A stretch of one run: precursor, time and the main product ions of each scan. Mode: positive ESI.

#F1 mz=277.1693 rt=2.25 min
183.1439, 100 / 70.0485, 75 / 211.1420, 64 / 84.0288, 47 / 130.0406, 40 / 169.1288, 36 / 86.0819, 35 / 147.0681, 33 / 170.1323, 28 / 137.0655, 25 / 244.1303, 24 / 194.1134, 23 / 184.1464, 20 / 264.1981, 16 / 227.1012, 16 / 98.0524, 15 / 165.1311, 14 / 193.1330, 13

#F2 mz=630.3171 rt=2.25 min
244.1293, 100 / 147.0698, 13 / 245.1313, 11 / 630.3201, 9 / 129.0975, 9 / 391.2008, 8 / 240.1332, 7 / 227.1033, 6 / 337.1913, 6 / 369.1927, 5 / 387.2140, 5 / 241.1328, 4 / 484.2549, 4 / 392.1902, 4 / 222.1220, 3

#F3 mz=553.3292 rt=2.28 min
244.1292, 100 / 211.1417, 19 / 147.0694, 11 / 183.1449, 10 / 245.1330, 6 / 227.1014, 4 / 310.2138, 3

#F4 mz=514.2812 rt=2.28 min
415.2186, 100 / 284.1251, 82 / 155.0750, 31 / 302.1353, 30 / 197.1285, 26 / 243.1316, 26 / 169.1276, 22 / 514.2826, 20 / 285.1252, 18 / 187.0687, 17 / 383.1934, 17 / 256.1304, 16 / 416.2250, 14 / 318.1720, 12 / 229.1537, 12 / 261.1474, 11 / 355.2007, 11 / 369.2173, 10

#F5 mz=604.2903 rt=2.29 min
326.1733, 100 / 261.1240, 79 / 227.1015, 78 / 197.1264, 74 / 169.1305, 64 / 233.1278, 57 / 489.2373, 56 / 136.0705, 31 / 441.2318, 28 / 360.1923, 27 / 245.1124, 25 / 262.1235, 25 / 461.2395, 18 / 116.0646, 18 / 229.1191, 17 / 327.1768, 16 / 490.2401, 14 / 234.1246, 11

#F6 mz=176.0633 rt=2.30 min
159.0620, 100 / 160.0648, 29 / 130.0548, 25 / 158.0600, 13 / 120.0319, 10 / 134.0533, 7 / 176.0672, 6 / 91.0404, 5 / 89.0221, 5 / 144.0342, 4 / 157.9260, 4 / 142.0519, 4 / 77.0224, 4 / 103.0404, 4 / 121.0406, 4 / 174.0815, 4 / 97.0639, 4 / 82.9980, 4

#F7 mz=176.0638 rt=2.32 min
159.0620, 100 / 130.0583, 38 / 176.0670, 35 / 158.0544, 23 / 160.0693, 22 / 174.0840, 19 / 120.0382, 16 / 131.0649, 6 / 104.0168, 6 / 79.0443, 5 / 94.0476, 5 / 133.0439, 5 / 110.0520, 4 / 103.0366, 4 / 118.0574, 4 / 128.0475, 4 / 134.0508, 4 / 144.0494, 4

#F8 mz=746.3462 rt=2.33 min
244.1663, 100 / 682.3649, 81 / 217.1287, 81 / 259.0715, 47 / 488.2898, 33 / 218.1380, 31 / 328.1361, 26 / 226.1530, 25 / 356.1299, 25 / 195.0692, 25 / 411.2066, 22 / 475.1944, 19 / 229.1574, 17 / 245.1537, 16 / 198.1260, 15 / 227.1475, 15 / 391.2430, 12 / 209.1309, 11

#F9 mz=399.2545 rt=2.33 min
229.1538, 100 / 230.1570, 32 / 211.1434, 11 / 94.0538, 8 / 70.0476, 8 / 139.0741, 8 / 213.1235, 7 / 391.1893, 7 / 155.0631, 7 / 335.1235, 7 / 318.1101, 7 / 72.0659, 6 / 303.1136, 6 / 284.1218, 6 / 364.2150, 6 / 176.0670, 6 / 183.1468, 6 / 211.0879, 6

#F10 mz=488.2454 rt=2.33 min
244.1300, 100 / 217.1326, 71 / 341.1843, 69 / 245.1264, 45 / 147.0704, 35 / 120.0716, 25 / 218.1400, 13 / 261.1254, 11 / 211.1426, 11 / 233.1277, 11 / 155.0710, 8 / 183.1461, 8 / 199.1052, 7 / 374.1943, 7 / 151.8806, 7 / 246.1324, 7 / 262.1405, 7 / 258.7458, 7

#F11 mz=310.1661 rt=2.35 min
244.1649, 100 / 217.1338, 41 / 147.1077, 22 / 226.1549, 20 / 120.0749, 16 / 300.1738, 15 / 104.0437, 14 / 70.0470, 12 / 84.0636, 11 / 130.0822, 9 / 148.1089, 9 / 245.1346, 8 / 198.9254, 7 / 227.1433, 7 / 257.1283, 7 / 155.1108, 7 / 121.0757, 6 / 219.1133, 6

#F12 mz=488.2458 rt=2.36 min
244.1282, 100 / 341.1844, 95 / 217.1318, 46 / 245.1234, 41 / 120.0732, 30 / 211.1456, 12 / 147.0692, 11 / 70.0484, 10 / 98.0461, 9 / 227.0972, 9 / 261.1292, 6 / 324.1594, 5 / 126.0489, 5 / 279.1286, 5 / 342.1875, 5 / 213.1163, 5 / 246.1307, 5 / 376.1889, 4

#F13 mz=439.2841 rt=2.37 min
229.1521, 100 / 211.1397, 87 / 183.1458, 74 / 326.2058, 70 / 217.1141, 28 / 213.1189, 26 / 230.1531, 15 / 184.1510, 11 / 347.2503, 11 / 214.1204, 10 / 224.1218, 10 / 343.2281, 10 / 381.1686, 9 / 116.0641, 9 / 139.9928, 9 / 212.0967, 9 / 70.0460, 9 / 143.1023, 9

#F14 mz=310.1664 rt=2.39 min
244.1640, 100 / 217.1306, 62 / 147.1069, 45 / 120.0729, 41 / 70.0485, 40 / 300.1713, 29 / 130.0793, 23 / 218.1357, 19 / 226.1538, 19 / 245.1549, 18 / 84.0652, 17 / 129.0906, 16 / 199.1165, 16 / 106.0365, 10 / 104.0416, 9 / 125.0660, 8 / 219.0830, 8 / 282.1617, 7

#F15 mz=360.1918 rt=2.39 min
229.1526, 100 / 230.1580, 13 / 70.0484, 12 / 104.0400, 9 / 181.0959, 7 / 231.1621, 4 / 201.1101, 3 / 263.1271, 3

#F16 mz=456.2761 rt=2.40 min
357.2154, 100 / 242.1511, 77 / 226.1165, 64 / 260.1593, 46 / 243.1357, 46 / 197.1257, 33 / 340.1890, 32 / 169.1272, 28 / 198.1223, 23 / 245.1280, 19 / 263.1461, 17 / 341.1950, 17 / 358.2166, 13 / 225.1152, 11 / 227.1173, 11 / 132.0935, 10 / 244.1355, 10 / 360.1950, 9

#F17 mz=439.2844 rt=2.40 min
229.1528, 100 / 183.1478, 88 / 211.1430, 87 / 326.2058, 65 / 70.0480, 51 / 213.1221, 26 / 230.1571, 18 / 86.0812, 18 / 126.0427, 18 / 116.0610, 16 / 244.1634, 16 / 184.1537, 13 / 324.2276, 12 / 328.1390, 11 / 145.0610, 10 / 113.1295, 9 / 366.0881, 9 / 201.1159, 9

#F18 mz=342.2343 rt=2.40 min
229.1526, 100 / 230.1573, 28 / 183.1426, 13 / 86.0812, 13 / 111.0529, 5 / 70.0450, 5 / 206.0546, 4 / 84.0292, 4 / 176.0669, 4 / 231.1572, 4 / 168.1313, 4 / 237.1308, 4 / 84.0701, 4 / 222.0081, 4 / 248.1717, 3 / 146.9946, 3 / 199.0871, 3 / 227.0897, 3

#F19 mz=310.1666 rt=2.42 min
244.1643, 100 / 217.1287, 45 / 147.1065, 32 / 70.0473, 32 / 120.0715, 30 / 84.0652, 20 / 104.0415, 18 / 226.1535, 16 / 130.0788, 16 / 209.1230, 13 / 218.1349, 13 / 300.1734, 12 / 227.1382, 7 / 129.0927, 7 / 245.1582, 7 / 148.1091, 5 / 246.1366, 5 / 120.1289, 4

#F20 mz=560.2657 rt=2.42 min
245.1126, 100 / 169.0909, 33 / 246.1162, 14 / 316.1634, 12 / 120.0760, 10 / 141.0930, 9 / 217.1275, 9 / 392.1824, 6 / 170.0964, 5 / 229.1440, 5 / 393.1817, 4 / 121.0758, 4 / 298.1503, 4 / 148.0548, 4 / 231.0928, 3

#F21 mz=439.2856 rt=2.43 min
211.1401, 100 / 229.1504, 97 / 183.1451, 92 / 326.2059, 73 / 70.0477, 19 / 156.0643, 17 / 213.1275, 14 / 244.1640, 14 / 230.1555, 12 / 204.1095, 12 / 87.0834, 11 / 308.1940, 11 / 166.0871, 10 / 98.0457, 10 / 184.1492, 10 / 181.0492, 9 / 325.1850, 9 / 84.0323, 9

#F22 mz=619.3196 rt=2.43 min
244.1625, 100 / 147.1057, 20 / 376.1758, 20 / 358.1508, 20 / 120.0684, 18 / 181.0892, 17 / 245.1627, 14 / 104.0427, 13 / 201.0987, 11 / 391.2263, 10 / 261.1140, 10 / 217.1349, 8 / 226.1499, 8 / 173.1070, 7 / 288.1316, 7 / 473.0603, 7 / 235.1415, 7 / 249.0754, 7

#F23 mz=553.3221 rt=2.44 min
229.1517, 100 / 212.1001, 44 / 211.1425, 21 / 440.2480, 19 / 309.1441, 16 / 183.1458, 13 / 244.1218, 11 / 230.1493, 10 / 325.1874, 8 / 195.0707, 8 / 308.1676, 7 / 184.1086, 7 / 70.0506, 7 / 245.1210, 6 / 284.1636, 5 / 326.1891, 5 / 473.5614, 5 / 231.1095, 5

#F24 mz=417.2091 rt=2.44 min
155.0741, 100 / 127.0784, 48 / 70.0487, 30 / 116.0621, 23 / 120.0722, 19 / 202.1068, 16 / 156.0824, 13 / 245.1299, 13 / 244.1585, 10 / 217.1294, 8 / 117.0684, 7 / 226.1047, 7 / 128.0814, 7 / 194.9171, 7 / 126.1210, 7 / 192.0884, 7 / 229.1541, 7 / 265.0993, 7

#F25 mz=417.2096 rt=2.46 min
127.0770, 100 / 155.0742, 85 / 116.0623, 15 / 217.1311, 10 / 120.0712, 9 / 70.0487, 8 / 245.1323, 8 / 156.0742, 8 / 128.0801, 8 / 263.1446, 6 / 274.1583, 4 / 159.0566, 4 / 199.1040, 4 / 264.1389, 4 / 399.2080, 4 / 229.1613, 4 / 145.0372, 4 / 311.1548, 3

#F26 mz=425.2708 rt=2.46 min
211.1408, 100 / 183.1445, 79 / 197.1232, 56 / 169.1263, 52 / 229.1488, 18 / 310.2187, 17 / 116.0586, 16 / 215.1421, 13 / 86.0810, 13 / 312.1942, 10 / 170.1346, 8 / 212.1420, 8 / 70.0492, 8 / 198.1288, 6 / 98.0519, 6 / 282.2323, 4 / 323.0271, 4 / 269.0365, 4

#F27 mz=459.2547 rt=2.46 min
263.1367, 100 / 360.1955, 86 / 169.1281, 46 / 229.1542, 30 / 183.1370, 26 / 197.1216, 26 / 126.0421, 22 / 230.1148, 21 / 264.1504, 20 / 227.1011, 18 / 86.0807, 16 / 195.1126, 15 / 70.0476, 15 / 125.0564, 15 / 226.1194, 14 / 250.1123, 14 / 185.0853, 13 / 98.0455, 13

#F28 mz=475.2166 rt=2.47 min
229.1517, 100 / 171.0723, 23 / 230.1562, 11 / 70.0502, 11 / 219.0781, 9 / 159.0780, 8 / 197.1217, 8 / 217.1349, 7 / 255.0967, 5 / 228.0501, 5 / 283.0905, 5 / 201.1206, 5 / 231.1443, 5 / 366.0984, 5 / 220.0769, 5 / 281.1307, 5 / 116.0634, 5 / 421.1392, 5

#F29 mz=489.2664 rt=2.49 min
233.1261, 100 / 211.1413, 90 / 261.1219, 88 / 183.1451, 74 / 136.0671, 70 / 279.1331, 37 / 263.1364, 25 / 70.0478, 24 / 376.1890, 20 / 212.1430, 19 / 86.0804, 18 / 234.1290, 17 / 374.2093, 12 / 262.1215, 12 / 116.0632, 10 / 245.1312, 9 / 137.0717, 7 / 280.1418, 7

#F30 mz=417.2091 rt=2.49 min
155.0732, 100 / 127.0789, 44 / 244.1651, 14 / 116.0619, 12 / 217.1269, 12 / 120.0727, 11 / 178.0514, 10 / 256.1392, 8 / 204.1189, 8 / 260.1414, 8 / 183.1510, 7 / 274.1573, 7 / 341.2180, 7 / 263.1377, 7 / 264.1458, 6 / 399.1913, 6 / 408.2127, 6 / 129.9805, 6

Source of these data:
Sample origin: Pseudomonas aeruginosa
Acquired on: microTOF LC
Extract: ethyl acetate/methanol
Strain: PA14
Genotype: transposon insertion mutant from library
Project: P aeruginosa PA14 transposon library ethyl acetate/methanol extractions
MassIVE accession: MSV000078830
